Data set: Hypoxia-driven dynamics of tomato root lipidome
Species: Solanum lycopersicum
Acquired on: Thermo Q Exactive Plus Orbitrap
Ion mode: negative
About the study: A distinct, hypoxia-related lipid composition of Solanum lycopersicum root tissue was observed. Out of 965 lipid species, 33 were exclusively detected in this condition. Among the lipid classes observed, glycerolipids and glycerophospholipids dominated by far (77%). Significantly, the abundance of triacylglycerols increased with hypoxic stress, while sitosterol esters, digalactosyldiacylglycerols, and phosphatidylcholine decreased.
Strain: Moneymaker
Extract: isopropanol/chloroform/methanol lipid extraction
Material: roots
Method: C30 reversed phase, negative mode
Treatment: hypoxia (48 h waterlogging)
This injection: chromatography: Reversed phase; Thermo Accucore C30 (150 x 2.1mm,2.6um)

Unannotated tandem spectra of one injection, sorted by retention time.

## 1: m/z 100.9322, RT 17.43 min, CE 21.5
99.9243,23; 100.9247,21; 100.9322,100;
100.9670,1

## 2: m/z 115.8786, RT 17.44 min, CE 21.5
99.9243,100; 115.8783,6

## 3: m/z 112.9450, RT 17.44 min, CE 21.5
68.9943,100

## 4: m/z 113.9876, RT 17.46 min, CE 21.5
68.9942,100; 69.9976,86; 97.9299,41;
113.9875,17

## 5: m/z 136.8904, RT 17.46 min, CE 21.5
93.0330,11; 93.0443,1; 136.8906,100

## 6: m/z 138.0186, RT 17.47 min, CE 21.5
108.0202,11; 111.0079,3; 130.0056,2;
138.0185,100

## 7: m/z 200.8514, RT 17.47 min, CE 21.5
70.9044,7; 99.9243,100; 156.8943,11

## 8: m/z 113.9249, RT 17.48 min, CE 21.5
68.9943,33; 69.9976,31; 97.9299,13;
113.9249,100

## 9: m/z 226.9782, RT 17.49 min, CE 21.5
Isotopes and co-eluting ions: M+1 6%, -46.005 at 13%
68.9943,8; 112.9843,100

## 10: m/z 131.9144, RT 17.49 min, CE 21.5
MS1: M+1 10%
99.9243,6; 100.9322,6; 115.9194,100

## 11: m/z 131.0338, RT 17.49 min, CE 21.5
70.0575,19; 70.0618,7; 85.0643,7;
87.0438,16; 99.9244,26; 113.9249,100;
131.0338,9

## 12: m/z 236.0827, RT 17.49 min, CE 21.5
70.0275,9; 91.9298,29; 103.9189,31;
174.0089,21; 176.0244,98; 178.0401,100;
190.9281,16; 204.9400,18; 217.1032,10;
236.0834,25

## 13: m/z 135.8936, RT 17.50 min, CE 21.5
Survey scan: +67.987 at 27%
50.0790,3; 93.0331,4; 99.9234,5;
132.9342,3; 135.8935,100

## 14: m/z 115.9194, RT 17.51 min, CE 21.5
70.7804,1; 99.9243,11; 115.9194,100

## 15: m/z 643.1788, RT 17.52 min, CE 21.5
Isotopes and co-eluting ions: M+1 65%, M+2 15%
100.9322,20; 115.9194,45; 158.9745,100;
356.9949,5; 533.8234,5

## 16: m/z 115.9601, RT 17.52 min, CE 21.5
99.9243,100

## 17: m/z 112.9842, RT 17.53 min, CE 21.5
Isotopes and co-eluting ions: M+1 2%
68.9942,100; 112.9842,10

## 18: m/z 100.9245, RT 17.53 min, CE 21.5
70.9062,6; 100.9246,100

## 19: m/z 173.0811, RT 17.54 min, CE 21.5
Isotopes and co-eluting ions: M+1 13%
53.9703,5; 59.0124,7; 83.9174,4;
99.9241,15; 100.9323,6; 111.0802,60;
115.9195,8; 116.9271,14; 129.0910,7;
129.8779,16; 146.1623,4; 153.1782,4;
156.8941,4; 173.0810,100

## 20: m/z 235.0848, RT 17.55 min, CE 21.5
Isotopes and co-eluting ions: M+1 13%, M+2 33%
51.0672,15; 70.9367,85; 76.9138,17;
89.9247,16; 90.9321,64; 96.1175,18;
102.9321,38; 103.9188,48; 106.9270,18;
121.9147,17; 128.9850,19; 145.0152,100;
146.9590,69; 173.0108,38; 178.0398,15;
181.0092,17; 199.8506,28; 202.9391,33

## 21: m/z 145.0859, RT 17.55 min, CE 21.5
99.9245,6; 100.9322,75; 101.9323,8;
115.9194,100; 116.9196,12; 116.9273,5

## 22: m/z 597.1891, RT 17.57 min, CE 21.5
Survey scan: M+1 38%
100.9322,17; 112.9842,12; 115.9194,38;
158.9744,100; 475.8739,4

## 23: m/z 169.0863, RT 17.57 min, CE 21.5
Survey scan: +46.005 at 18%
61.9423,6; 69.0387,6; 73.9827,6;
97.0644,11; 125.0595,18; 125.0957,100;
169.0862,53

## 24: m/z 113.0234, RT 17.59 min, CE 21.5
68.9942,100

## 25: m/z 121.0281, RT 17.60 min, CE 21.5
57.0160,3; 65.9120,3; 93.0334,3;
106.1446,3; 121.0282,100

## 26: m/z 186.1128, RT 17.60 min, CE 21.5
64.0733,3; 80.0405,4; 93.9202,3;
115.9189,5; 125.0959,57; 139.8888,5;
141.9041,4; 142.8974,15; 158.8925,25;
186.1127,100

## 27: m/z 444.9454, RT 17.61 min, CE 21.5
63.8006,11; 70.1504,100; 130.3119,10;
151.3236,11; 328.1712,11; 367.9225,13;
395.4212,10

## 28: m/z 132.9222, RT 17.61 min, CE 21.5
100.9322,10; 115.9193,100; 116.9197,4;
132.9222,21

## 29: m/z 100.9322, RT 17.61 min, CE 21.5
83.9294,1; 100.9321,100

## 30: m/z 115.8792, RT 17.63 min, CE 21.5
70.0076,22; 99.9243,100

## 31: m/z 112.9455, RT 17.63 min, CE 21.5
68.9942,100

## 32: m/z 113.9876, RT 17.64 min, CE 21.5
68.9942,100; 69.9976,93; 97.9298,38;
113.9876,16

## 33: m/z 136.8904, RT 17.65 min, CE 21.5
93.0330,15; 136.8905,100

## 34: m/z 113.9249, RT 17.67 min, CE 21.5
68.9942,32; 69.9976,27; 70.9733,3;
97.9299,11; 113.9249,100

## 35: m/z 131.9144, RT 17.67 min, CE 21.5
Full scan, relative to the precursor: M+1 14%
99.9243,7; 100.9322,6; 115.9193,100

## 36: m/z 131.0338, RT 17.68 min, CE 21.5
85.0645,5; 87.0436,17; 99.9243,24;
113.9249,100; 131.0339,13

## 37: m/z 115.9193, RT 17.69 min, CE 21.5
70.7796,2; 99.9243,11; 115.9193,100

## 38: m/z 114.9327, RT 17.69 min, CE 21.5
68.9942,12; 97.9299,9; 99.9243,69;
114.9327,100

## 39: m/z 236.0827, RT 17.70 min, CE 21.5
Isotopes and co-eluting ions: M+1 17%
91.9299,22; 103.9189,30; 107.9249,9;
133.9775,11; 174.0093,38; 176.0245,74;
178.0401,100; 204.1975,8; 204.9390,12;
236.0829,28

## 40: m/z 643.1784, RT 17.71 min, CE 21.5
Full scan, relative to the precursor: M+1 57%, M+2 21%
100.9319,15; 115.9192,51; 158.9744,100;
203.9040,4; 323.9142,6
